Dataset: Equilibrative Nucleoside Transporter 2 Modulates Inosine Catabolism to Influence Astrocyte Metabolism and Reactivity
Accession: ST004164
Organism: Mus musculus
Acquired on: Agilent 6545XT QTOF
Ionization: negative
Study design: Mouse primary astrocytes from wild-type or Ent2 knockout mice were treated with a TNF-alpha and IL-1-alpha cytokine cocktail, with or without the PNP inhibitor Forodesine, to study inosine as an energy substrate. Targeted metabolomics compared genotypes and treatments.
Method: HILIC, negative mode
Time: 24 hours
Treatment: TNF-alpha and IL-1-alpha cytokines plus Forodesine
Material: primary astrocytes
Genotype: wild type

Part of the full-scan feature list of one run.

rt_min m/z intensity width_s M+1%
0.13 85.0 2.8e2 3 -
0.13 234.0 2.5e2 5 -
0.17 117.0 3.1e2 2 -
0.34 99.0 3.2e2 13 -
0.43 69.0 3.3e2 21 -
0.45 117.0 3.1e2 12 -
0.50 99.0 3.4e2 11 -
0.63 73.0 3.5e2 14 -
0.66 131.0 2.6e2 3 -
0.71 194.9 2.8e2 9 -
0.75 99.0 3.4e2 8 -
0.99 157.0 3.3e2 4 -
1.16 121.0 3.2e2 2 -
1.22 482.7 3.4e2 3 -
1.24 217.0 3.3e2 6 -
1.25 240.9 3.5e2 3 -
1.36 217.0 2.9e2 3 -
1.52 71.0 3.2e2 2 -
1.69 217.0 3.0e2 8 -
1.70 201.0 3.0e2 15 -
1.71 165.0 2.8e2 5 -
1.80 87.0 3.1e2 5 -
2.03 53.0 2.6e2 5 -
2.16 175.1 3.1e2 4 -
2.18 162.8 3.3e2 6 -
2.21 160.8 3.5e2 5 -
2.30 66.0 3.3e2 9 -
2.40 329.1 3.2e2 2 -
2.44 154.9 3.2e2 6 -
2.49 453.0 3.4e2 2 -
2.49 127.0 3.1e2 3 -
2.70 283.3 2.8e2 3 -
2.73 73.0 3.5e2 10 -
2.80 73.0 2.6e2 3 -
2.87 257.9 3.0e2 3 -
2.90 62.0 2.9e2 6 -
2.96 283.3 2.9e2 10 -
3.05 287.0 2.8e2 7 -
3.09 173.0 3.1e2 7 -
3.11 206.0 3.4e2 2 -
